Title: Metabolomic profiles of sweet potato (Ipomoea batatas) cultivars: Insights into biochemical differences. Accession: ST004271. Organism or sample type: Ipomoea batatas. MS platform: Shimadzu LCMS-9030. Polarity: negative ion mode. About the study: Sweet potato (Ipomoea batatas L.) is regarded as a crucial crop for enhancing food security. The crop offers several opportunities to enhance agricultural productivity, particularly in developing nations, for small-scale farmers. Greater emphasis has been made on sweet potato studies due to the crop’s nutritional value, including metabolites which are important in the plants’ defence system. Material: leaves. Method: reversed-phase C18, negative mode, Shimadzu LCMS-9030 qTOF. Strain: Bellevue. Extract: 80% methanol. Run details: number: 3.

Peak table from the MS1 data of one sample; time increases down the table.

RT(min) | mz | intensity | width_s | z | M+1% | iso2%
6.59 | 563.486 | 1.0e3 | 6 | - | - | -
6.59 | 561.607 | 1.0e3 | 1 | - | - | -
6.60 | 724.213 | 1.0e3 | 2 | - | - | -
6.60 | 513.436 | 1.4e3 | 2 | - | - | -
6.60 | 562.913 | 1.3e3 | 6 | - | - | -
6.60 | 550.399 | 1.2e3 | 2 | - | - | -
6.61 | 608.228 | 1.0e3 | 7 | - | - | -
6.61 | 560.642 | 2.5e3 | 5 | - | - | -
6.61 | 561.483 | 2.2e3 | 8 | - | - | -
6.61 | 277.157 | 2.0e3 | 1 | - | - | -
6.61 | 577.307 | 1.9e3 | 5 | - | - | -
6.61 | 562.500 | 1.3e3 | 6 | - | - | -
6.61 | 561.201 | 1.2e3 | 3 | - | - | -
6.61 | 253.093 | 1.2e3 | 6 | - | - | -
6.61 | 780.469 | 9.7e2 | 3 | - | - | -
6.62 | 560.842 | 3.2e3 | 6 | - | - | -
6.62 | 561.518 | 1.7e3 | 6 | - | - | -
6.62 | 561.897 | 1.6e3 | 6 | - | - | -
6.62 | 562.543 | 1.3e3 | 4 | 3 | 65 | -
6.62 | 559.693 | 3.5e3 | 4 | 3 | 129 | -
6.62 | 559.929 | 3.4e3 | 6 | - | - | -
6.62 | 561.107 | 2.5e3 | 6 | - | - | -
6.62 | 559.725 | 2.3e3 | 6 | 3 | 135 | -
6.62 | 561.221 | 1.9e3 | 2 | - | - | -
6.62 | 596.231 | 1.3e3 | 7 | - | - | -
6.62 | 550.418 | 1.2e3 | 1 | - | - | -
6.62 | 724.552 | 1.0e3 | 3 | - | - | -
6.62 | 591.260 | 9.4e2 | 7 | - | - | -
6.62 | 559.876 | 3.5e3 | 4 | - | - | -
6.62 | 560.871 | 3.3e3 | 6 | - | - | -
6.62 | 560.587 | 2.8e3 | 5 | 3 | 112 | -
6.62 | 515.314 | 2.5e3 | 6 | - | - | -
6.62 | 562.463 | 2.0e3 | 13 | - | - | -
6.62 | 561.947 | 1.5e3 | 6 | - | - | -
6.62 | 540.237 | 9.2e2 | 4 | - | - | -
6.63 | 560.113 | 3.7e3 | 5 | 3 | 126 | -
6.63 | 631.244 | 3.7e3 | 8 | 1 | 54 | -
6.63 | 559.529 | 3.0e3 | 13 | - | - | -
6.63 | 560.669 | 1.9e3 | 3 | 3 | 154 | -
6.63 | 625.299 | 1.1e3 | 7 | - | - | -
6.63 | 562.397 | 9.1e2 | 4 | - | - | -
6.63 | 559.952 | 3.4e3 | 5 | - | - | -
6.63 | 612.289 | 3.3e3 | 13 | 1 | 14 | -
6.63 | 561.069 | 3.0e3 | 6 | 3 | 66 | -
6.63 | 551.405 | 2.0e3 | 5 | 1 | 35 | -
6.63 | 562.951 | 1.3e3 | 5 | - | - | -
6.63 | 562.112 | 1.2e3 | 3 | - | - | -
6.63 | 643.263 | 1.1e3 | 3 | - | - | -
6.63 | 549.531 | 9.1e2 | 2 | 3 | 101 | -
6.63 | 551.435 | 1.7e3 | 4 | - | - | -
6.63 | 561.813 | 1.3e3 | 6 | - | - | -
6.63 | 527.254 | 1.2e3 | 8 | - | - | -
6.64 | 100.933 | 2.6e3 | 15 | - | - | -
6.64 | 559.211 | 1.5e3 | 1 | - | - | -
6.64 | 560.693 | 1.3e3 | 6 | - | - | -
6.64 | 561.875 | 1.1e3 | 5 | - | - | -
6.64 | 550.407 | 1.1e3 | 2 | - | - | -
6.64 | 627.301 | 1.9e3 | 6 | - | - | -
6.64 | 562.068 | 1.5e3 | 6 | - | - | -
6.64 | 561.552 | 1.5e3 | 6 | - | - | -
6.64 | 563.014 | 1.1e3 | 6 | - | - | -
6.64 | 561.780 | 9.5e2 | 6 | - | - | -
6.65 | 559.899 | 3.5e3 | 2 | - | - | -
6.65 | 560.085 | 2.5e3 | 14 | - | - | -
6.65 | 603.340 | 2.4e3 | 7 | - | - | -
6.65 | 130.944 | 3.6e3 | 14 | - | - | -
6.65 | 723.533 | 3.5e3 | 1 | - | - | -
6.65 | 550.438 | 1.5e3 | 2 | - | - | -
6.65 | 503.297 | 1.6e3 | 5 | - | - | -
6.66 | 560.261 | 1.2e3 | 1 | - | - | -
6.66 | 249.150 | 1.2e3 | 6 | - | - | -
6.66 | 781.340 | 1.1e3 | 4 | - | - | -
6.66 | 773.374 | 1.5e3 | 4 | - | - | -
6.67 | 559.665 | 2.2e3 | 2 | - | - | -
6.67 | 559.224 | 1.3e3 | 1 | - | - | -
6.67 | 643.268 | 9.6e2 | 2 | - | - | -
6.67 | 561.628 | 9.1e2 | 2 | - | - | -
6.67 | 559.744 | 1.6e3 | 2 | - | - | -
6.67 | 415.146 | 9.4e2 | 2 | - | - | -
6.67 | 549.421 | 3.4e3 | 1 | - | - | -
6.67 | 726.392 | 2.9e3 | 4 | - | - | -
6.67 | 811.332 | 1.8e3 | 4 | - | - | -
6.67 | 661.239 | 1.0e3 | 6 | - | - | -
6.68 | 723.567 | 2.3e3 | 4 | - | - | -
6.68 | 723.671 | 1.1e3 | 1 | - | - | -
6.68 | 577.418 | 3.9e3 | 1 | - | - | -
6.68 | 723.543 | 3.8e3 | 3 | - | - | -
6.68 | 559.560 | 1.9e3 | 2 | - | - | -
6.68 | 560.126 | 1.3e3 | 1 | - | - | -
6.68 | 564.322 | 1.3e3 | 3 | - | - | -
6.69 | 566.333 | 1.0e3 | 5 | - | - | -
6.69 | 578.418 | 2.8e3 | 1 | - | - | -
6.69 | 578.096 | 1.5e3 | 2 | - | - | -
6.69 | 578.013 | 1.3e3 | 1 | - | - | -
6.69 | 648.262 | 1.2e3 | 7 | - | - | -
6.69 | 561.203 | 1.2e3 | 2 | - | - | -
6.69 | 723.530 | 1.7e3 | 1 | - | - | -
6.70 | 559.831 | 1.9e3 | 2 | - | - | -
6.70 | 539.254 | 1.5e3 | 8 | - | - | -
6.70 | 560.153 | 1.2e3 | 1 | - | - | -
6.70 | 635.230 | 2.0e3 | 4 | 1 | 39 | -
6.70 | 560.022 | 2.0e3 | 2 | - | - | -
6.70 | 724.557 | 1.7e3 | 2 | - | - | -
6.70 | 725.204 | 9.5e2 | 3 | - | - | -
6.71 | 574.940 | 1.0e3 | 1 | - | - | -
6.71 | 723.512 | 1.3e3 | 1 | - | - | -
6.72 | 559.455 | 3.1e3 | 2 | - | - | -
6.72 | 560.430 | 1.6e3 | 1 | - | - | -
6.72 | 593.162 | 9.2e2 | 2 | - | - | -
6.72 | 576.892 | 1.6e3 | 2 | - | - | -
6.72 | 574.731 | 1.2e3 | 1 | - | - | -
6.73 | 477.283 | 1.6e3 | 5 | - | - | -
6.73 | 580.841 | 1.5e3 | 1 | - | - | -
6.73 | 701.389 | 9.9e2 | 6 | - | - | -
6.74 | 580.973 | 2.0e3 | 2 | - | - | -
6.74 | 574.436 | 1.5e3 | 5 | - | - | -
6.74 | 461.232 | 9.1e2 | 14 | - | - | -
6.74 | 593.393 | 2.4e3 | 7 | - | - | -
6.74 | 580.927 | 2.3e3 | 8 | - | - | -
6.75 | 580.364 | 1.8e3 | 14 | - | - | -
6.75 | 576.848 | 1.0e3 | 3 | - | - | -
6.75 | 580.811 | 9.2e2 | 8 | - | - | -
6.75 | 629.228 | 2.7e3 | 5 | 1 | 48 | -
6.75 | 579.596 | 1.6e3 | 2 | - | - | -
6.75 | 574.773 | 1.5e3 | 3 | - | - | -
6.75 | 579.740 | 1.4e3 | 10 | - | - | -
6.75 | 578.648 | 3.1e3 | 5 | 1 | 36 | -
6.75 | 594.416 | 2.4e3 | 2 | - | - | -
6.75 | 574.719 | 2.2e3 | 2 | - | - | -
6.75 | 574.806 | 1.1e3 | 1 | - | - | -
6.75 | 574.484 | 1.0e3 | 2 | - | - | -
6.75 | 575.575 | 1.0e3 | 2 | - | - | -
6.75 | 559.462 | 9.5e2 | 1 | - | - | -
6.76 | 579.912 | 3.4e3 | 13 | - | - | -
6.76 | 579.216 | 2.9e3 | 5 | - | - | -
6.76 | 580.894 | 1.8e3 | 9 | - | - | -
6.76 | 575.034 | 1.7e3 | 2 | - | - | -
6.76 | 579.942 | 3.0e3 | 14 | - | - | -
6.76 | 579.510 | 2.7e3 | 17 | 3 | 136 | -
6.76 | 580.967 | 2.3e3 | 1 | - | - | -
6.76 | 580.097 | 2.2e3 | 17 | - | - | -
6.76 | 580.849 | 1.2e3 | 2 | 1 | 46 | -
6.76 | 581.588 | 1.0e3 | 15 | - | - | -
6.76 | 580.633 | 9.8e2 | 4 | - | - | -
6.76 | 579.973 | 3.4e3 | 15 | 2 | 53 | -
6.76 | 580.548 | 1.6e3 | 17 | - | - | -
6.76 | 580.168 | 1.4e3 | 15 | - | - | -
6.76 | 718.193 | 1.1e3 | 21 | - | - | -
6.76 | 576.720 | 9.7e2 | 1 | - | - | -
6.77 | 580.136 | 2.0e3 | 15 | 3 | 91 | -
6.77 | 576.904 | 1.4e3 | 1 | - | - | -
6.77 | 572.984 | 1.1e3 | 2 | - | - | -
6.77 | 574.940 | 9.4e2 | 2 | - | - | -
6.77 | 594.852 | 9.3e2 | 2 | - | - | -
6.77 | 578.733 | 3.8e3 | 17 | - | - | -
6.77 | 580.003 | 2.8e3 | 15 | 2 | 68 | -
6.77 | 579.706 | 1.6e3 | 13 | - | - | -
6.77 | 579.623 | 1.4e3 | 5 | - | - | -
6.77 | 581.061 | 1.4e3 | 13 | 3 | 74 | -
6.77 | 572.625 | 1.3e3 | 2 | - | - | -
6.77 | 574.689 | 1.2e3 | 3 | - | - | -
6.77 | 581.975 | 1.1e3 | 5 | - | - | -
6.77 | 575.971 | 1.1e3 | 1 | 3 | 109 | -
6.77 | 675.201 | 9.6e2 | 6 | - | - | -
6.78 | 578.762 | 3.7e3 | 15 | 3 | 122 | -
6.78 | 580.031 | 2.9e3 | 10 | 1 | 46 | -
6.78 | 580.434 | 2.7e3 | 16 | - | - | -
6.78 | 574.617 | 1.5e3 | 1 | - | - | -
6.78 | 576.886 | 1.4e3 | 3 | - | - | -
6.78 | 594.442 | 9.9e2 | 2 | - | - | -
6.78 | 580.399 | 2.3e3 | 17 | - | - | -
6.78 | 580.584 | 1.3e3 | 14 | - | - | -
6.78 | 574.347 | 1.3e3 | 2 | 2 | 104 | -
6.78 | 575.891 | 1.0e3 | 1 | - | - | -
6.78 | 575.376 | 1.5e3 | 2 | - | - | -
6.78 | 573.068 | 1.2e3 | 2 | - | - | -
6.78 | 580.842 | 1.1e3 | 4 | 3 | 61 | -
6.78 | 575.019 | 1.1e3 | 2 | - | - | -
6.78 | 581.553 | 1.1e3 | 16 | - | - | -
6.78 | 576.338 | 9.6e2 | 2 | - | - | -
6.79 | 576.185 | 1.4e3 | 2 | - | - | -
6.79 | 576.793 | 1.4e3 | 2 | - | - | -
6.79 | 574.663 | 1.3e3 | 4 | - | - | -
6.79 | 574.556 | 1.0e3 | 2 | - | - | -
6.79 | 579.420 | 3.8e3 | 1 | - | - | -
6.79 | 578.673 | 3.2e3 | 8 | - | - | -
6.79 | 579.187 | 3.1e3 | 6 | - | - | -
6.79 | 579.884 | 3.1e3 | 4 | - | - | -
6.79 | 579.575 | 2.5e3 | 6 | - | - | -
6.79 | 579.772 | 1.9e3 | 14 | - | - | -
6.79 | 581.512 | 1.2e3 | 16 | - | - | -
6.79 | 581.123 | 9.8e2 | 16 | - | - | -
6.79 | 575.818 | 9.6e2 | 4 | - | - | -
6.80 | 576.214 | 1.3e3 | 3 | - | - | -
6.80 | 581.093 | 1.1e3 | 15 | - | - | -
6.80 | 576.842 | 1.0e3 | 4 | - | - | -
6.80 | 574.902 | 1.8e3 | 2 | - | - | -
6.80 | 575.560 | 1.1e3 | 2 | - | - | -
6.80 | 574.804 | 1.1e3 | 3 | - | - | -
6.81 | 579.475 | 2.5e3 | 18 | - | - | -
6.81 | 580.062 | 2.4e3 | 16 | - | - | -
6.81 | 581.420 | 9.6e2 | 9 | - | - | -
6.81 | 580.976 | 2.9e3 | 7 | - | - | -
6.81 | 575.658 | 9.3e2 | 2 | - | - | -
6.81 | 579.543 | 2.6e3 | 17 | - | - | -
6.81 | 574.983 | 1.6e3 | 2 | - | - | -
6.81 | 581.004 | 1.6e3 | 8 | - | - | -
6.81 | 596.284 | 1.6e3 | 11 | - | - | -
6.81 | 576.934 | 1.3e3 | 2 | - | - | -
6.81 | 580.230 | 1.1e3 | 1 | - | - | -
6.81 | 681.193 | 1.1e3 | 17 | - | - | -
6.81 | 200.859 | 1.0e3 | 12 | - | - | -
6.81 | 581.478 | 9.3e2 | 16 | - | - | -
6.82 | 579.359 | 2.2e3 | 17 | - | - | -
6.82 | 661.262 | 2.4e3 | 12 | - | - | -
6.82 | 561.457 | 1.6e3 | 2 | - | - | -
6.82 | 582.281 | 1.5e3 | 9 | - | - | -
6.82 | 575.136 | 1.0e3 | 2 | - | - | -
6.82 | 576.671 | 1.0e3 | 2 | - | - | -
6.82 | 574.597 | 1.0e3 | 2 | - | - | -
6.82 | 573.801 | 9.7e2 | 2 | - | - | -
6.82 | 574.339 | 9.3e2 | 2 | - | - | -
6.83 | 713.245 | 2.4e3 | 23 | - | - | -
6.83 | 574.822 | 1.1e3 | 1 | - | - | -
6.83 | 593.423 | 3.2e3 | 8 | - | - | -
6.83 | 574.644 | 1.2e3 | 2 | - | - | -
6.83 | 615.249 | 1.2e3 | 4 | 1 | 44 | -
6.83 | 580.865 | 9.1e2 | 1 | - | - | -
6.84 | 578.851 | 3.7e3 | 17 | - | - | -
6.84 | 553.297 | 2.4e3 | 4 | 1 | 27 | -
6.84 | 576.897 | 1.3e3 | 1 | - | - | -
6.84 | 574.784 | 1.3e3 | 2 | - | - | -
6.84 | 574.732 | 1.1e3 | 2 | - | - | -
6.84 | 697.229 | 1.3e3 | 22 | - | - | -
6.84 | 573.256 | 1.2e3 | 2 | - | - | -
6.84 | 662.263 | 1.0e3 | 11 | - | - | -
6.84 | 613.301 | 9.5e2 | 5 | - | - | -
6.84 | 574.770 | 9.4e2 | 2 | - | - | -
6.84 | 134.894 | 2.2e3 | 20 | - | - | -
6.84 | 580.951 | 1.9e3 | 1 | - | - | -
6.84 | 561.479 | 1.4e3 | 3 | - | - | -
6.84 | 714.248 | 9.5e2 | 15 | - | - | -
6.85 | 579.801 | 2.2e3 | 9 | - | - | -
6.85 | 717.188 | 1.8e3 | 22 | - | - | -
6.85 | 565.270 | 1.7e3 | 8 | 1 | 33 | -
6.85 | 594.420 | 1.2e3 | 4 | - | - | -
6.85 | 574.808 | 1.1e3 | 2 | - | - | -
6.85 | 689.354 | 1.8e3 | 6 | - | - | -
6.85 | 731.204 | 1.7e3 | 15 | - | - | -
6.85 | 574.655 | 1.3e3 | 2 | - | - | -
6.86 | 579.863 | 3.0e3 | 1 | - | - | -
6.86 | 580.200 | 1.2e3 | 13 | - | - | -
6.87 | 574.962 | 1.3e3 | 4 | - | - | -
6.87 | 579.418 | 3.8e3 | 11 | - | - | -
6.87 | 653.377 | 2.7e3 | 7 | 1 | 40 | -
6.87 | 785.329 | 2.2e3 | 6 | 1 | 49 | -
6.87 | 580.851 | 1.8e3 | 2 | - | - | -
6.87 | 574.451 | 1.1e3 | 2 | - | - | -
6.87 | 575.068 | 1.7e3 | 2 | - | - | -
6.88 | 771.314 | 1.3e3 | 4 | - | - | -
6.88 | 575.902 | 9.8e2 | 4 | - | - | -
6.88 | 576.199 | 2.5e3 | 7 | - | - | -
6.88 | 574.612 | 1.8e3 | 2 | - | - | -
6.88 | 637.227 | 1.1e3 | 17 | - | - | -
6.88 | 581.851 | 9.2e2 | 5 | - | - | -
6.89 | 578.564 | 3.4e3 | 17 | - | - | -
6.89 | 579.212 | 2.5e3 | 8 | - | - | -
6.89 | 629.228 | 1.5e3 | 5 | 1 | 45 | -
6.89 | 575.346 | 1.2e3 | 1 | - | - | -
6.89 | 580.869 | 1.0e3 | 5 | - | - | -
6.89 | 309.174 | 2.9e3 | 10 | - | - | -
6.89 | 574.544 | 1.2e3 | 1 | - | - | -
6.90 | 577.626 | 3.8e3 | 10 | - | - | -
6.90 | 574.921 | 1.2e3 | 3 | - | - | -
6.90 | 574.354 | 1.1e3 | 5 | - | - | -
6.90 | 574.595 | 1.1e3 | 1 | - | - | -
6.90 | 580.955 | 1.4e3 | 3 | - | - | -
6.90 | 574.338 | 1.1e3 | 1 | 2 | 89 | -
6.91 | 579.868 | 2.7e3 | 3 | - | - | -
6.91 | 574.564 | 1.4e3 | 1 | - | - | -
6.91 | 576.397 | 9.4e2 | 1 | - | - | -
6.91 | 576.765 | 1.1e3 | 2 | - | - | -
6.91 | 572.197 | 9.8e2 | 3 | - | - | -
6.91 | 575.191 | 3.9e3 | 6 | - | - | -
6.92 | 506.307 | 2.0e3 | 6 | 1 | 23 | -
6.92 | 605.230 | 1.1e3 | 6 | - | - | -
6.92 | 573.291 | 1.1e3 | 6 | - | - | -
6.92 | 574.751 | 1.1e3 | 2 | - | - | -
6.92 | 576.915 | 1.4e3 | 2 | - | - | -
6.92 | 574.514 | 9.9e2 | 1 | - | - | -
6.92 | 561.447 | 9.2e2 | 1 | - | - | -
6.93 | 580.975 | 1.5e3 | 5 | - | - | -
6.93 | 575.743 | 1.1e3 | 2 | - | - | -
6.93 | 136.892 | 1.0e3 | 6 | - | - | -
6.94 | 574.942 | 1.0e3 | 3 | - | - | -
6.94 | 647.262 | 3.2e3 | 23 | 1 | 39 | -
6.94 | 576.944 | 1.1e3 | 1 | - | - | -
6.94 | 515.324 | 2.7e3 | 6 | 1 | 32 | -
6.94 | 863.389 | 2.0e3 | 18 | - | - | -
6.94 | 593.410 | 1.3e3 | 1 | - | - | -
6.94 | 580.949 | 1.0e3 | 2 | - | - | -
6.94 | 574.778 | 1.0e3 | 1 | - | - | -
6.95 | 615.249 | 1.2e3 | 4 | - | - | -
6.95 | 574.664 | 9.4e2 | 3 | - | - | -
6.95 | 579.853 | 2.9e3 | 1 | 1 | 41 | -
6.95 | 279.164 | 1.9e3 | 8 | - | - | -
6.95 | 279.233 | 1.3e3 | 5 | - | - | -
6.96 | 613.302 | 1.1e3 | 6 | - | - | -
6.97 | 578.110 | 3.7e3 | 3 | - | - | -
6.97 | 575.120 | 9.4e2 | 2 | - | - | -
6.98 | 621.240 | 9.3e2 | 5 | - | - | -
6.98 | 561.481 | 1.2e3 | 3 | - | - | -
6.98 | 576.976 | 9.4e2 | 4 | - | - | -
6.99 | 579.912 | 1.8e3 | 2 | - | - | -
6.99 | 577.938 | 1.8e3 | 2 | - | - | -
6.99 | 577.848 | 1.6e3 | 2 | - | - | -
6.99 | 580.095 | 1.1e3 | 2 | - | - | -
6.99 | 693.200 | 2.7e3 | 5 | - | - | -
6.99 | 594.406 | 2.1e3 | 3 | 1 | 41 | -
6.99 | 594.114 | 1.5e3 | 2 | - | - | -
6.99 | 579.836 | 1.3e3 | 2 | - | - | -
6.99 | 593.548 | 9.5e2 | 2 | - | - | -
7.00 | 577.530 | 1.2e3 | 3 | - | - | -
7.00 | 594.441 | 1.1e3 | 3 | - | - | -
7.00 | 577.552 | 2.3e3 | 4 | - | - | -
7.01 | 594.035 | 1.0e3 | 2 | - | - | -
7.01 | 474.368 | 1.0e3 | 4 | - | - | -
7.01 | 431.334 | 1.3e3 | 1 | - | - | -
7.01 | 578.096 | 2.2e3 | 4 | - | - | -
7.01 | 596.284 | 1.6e3 | 9 | - | - | -
7.01 | 531.147 | 1.3e3 | 10 | - | - | -
7.02 | 621.246 | 9.6e2 | 4 | - | - | -
7.02 | 295.228 | 1.2e3 | 6 | - | - | -
7.02 | 594.227 | 1.1e3 | 3 | - | - | -
7.02 | 578.185 | 3.4e3 | 1 | - | - | -
7.03 | 594.419 | 2.1e3 | 4 | - | - | -
7.03 | 542.252 | 1.5e3 | 17 | - | - | -
7.03 | 679.393 | 1.5e3 | 6 | - | - | -
7.03 | 811.346 | 1.3e3 | 6 | - | - | -
7.03 | 594.028 | 1.1e3 | 2 | - | - | -
7.03 | 593.515 | 1.0e3 | 2 | - | - | -
7.03 | 578.551 | 1.9e3 | 3 | - | - | -
7.03 | 578.234 | 1.6e3 | 3 | - | - | -
7.03 | 593.122 | 1.1e3 | 3 | - | - | -
7.03 | 864.392 | 9.9e2 | 19 | - | - | -
7.04 | 578.153 | 3.7e3 | 2 | - | - | -
7.04 | 715.369 | 1.2e3 | 6 | - | - | -
7.04 | 543.147 | 1.2e3 | 6 | - | - | -
7.04 | 662.265 | 1.5e3 | 9 | - | - | -
7.04 | 577.817 | 1.5e3 | 1 | - | - | -
7.05 | 621.258 | 1.0e3 | 4 | - | - | -
7.05 | 594.189 | 9.2e2 | 3 | - | - | -
7.05 | 714.249 | 9.3e2 | 2 | - | - | -
7.05 | 515.200 | 1.7e3 | 17 | 2 | 71 | -
7.05 | 594.166 | 9.9e2 | 2 | - | - | -
7.06 | 499.269 | 2.1e3 | 6 | - | - | -
7.06 | 578.035 | 1.3e3 | 3 | 2 | 51 | -
7.06 | 578.121 | 1.8e3 | 2 | - | - | -
7.07 | 577.415 | 3.8e3 | 4 | - | - | -
7.07 | 499.209 | 2.3e3 | 12 | - | - | -
7.07 | 506.307 | 2.1e3 | 6 | - | - | -
7.07 | 511.209 | 1.6e3 | 11 | - | - | -
7.07 | 577.991 | 1.0e3 | 2 | - | - | -
7.07 | 555.272 | 1.5e3 | 18 | - | - | -
7.07 | 650.278 | 1.3e3 | 9 | 1 | 57 | -
7.07 | 577.500 | 1.1e3 | 3 | - | - | -
7.08 | 577.158 | 3.0e3 | 2 | - | - | -
7.08 | 950.555 | 9.8e2 | 6 | - | - | -
7.08 | 577.867 | 1.2e3 | 1 | - | - | -
7.08 | 593.427 | 3.2e3 | 2 | - | - | -
7.08 | 636.262 | 2.3e3 | 9 | - | - | -
7.08 | 762.531 | 1.5e3 | 8 | - | - | -
7.09 | 985.517 | 2.8e3 | 5 | - | - | -
7.09 | 632.320 | 2.0e3 | 7 | - | - | -
7.09 | 702.359 | 1.1e3 | 8 | - | - | -
7.09 | 997.552 | 1.2e3 | 3 | - | - | -
7.10 | 764.529 | 2.0e3 | 7 | - | - | -
7.10 | 531.319 | 3.1e3 | 6 | 1 | 31 | -
7.10 | 766.526 | 1.5e3 | 8 | - | - | -
7.10 | 987.517 | 1.3e3 | 5 | - | - | -
7.10 | 578.155 | 9.2e2 | 3 | - | - | -
7.10 | 353.201 | 3.9e3 | 8 | - | - | -
7.11 | 995.546 | 3.3e3 | 5 | 1 | 60 | -
7.11 | 616.303 | 1.1e3 | 9 | - | - | -
7.11 | 519.274 | 1.8e3 | 11 | - | - | -
7.11 | 986.521 | 1.5e3 | 5 | - | - | -
7.11 | 701.357 | 2.2e3 | 10 | - | - | -
7.11 | 578.375 | 1.0e3 | 2 | - | - | -
7.12 | 577.129 | 1.8e3 | 3 | - | - | -
7.12 | 419.221 | 3.0e3 | 11 | - | - | -
7.12 | 443.348 | 1.4e3 | 1 | - | - | -
7.12 | 593.395 | 9.2e2 | 2 | - | - | -
7.13 | 554.304 | 1.8e3 | 9 | - | - | -
7.13 | 527.300 | 1.6e3 | 5 | 1 | 30 | -
7.14 | 521.273 | 3.8e3 | 7 | - | - | -
7.15 | 993.404 | 1.7e3 | 6 | 1 | 64 | -
7.15 | 907.458 | 1.7e3 | 5 | - | - | -
7.16 | 621.238 | 3.2e3 | 6 | 1 | 44 | -
7.17 | 897.428 | 1.4e3 | 4 | - | - | -
7.17 | 637.265 | 1.4e3 | 8 | - | - | -
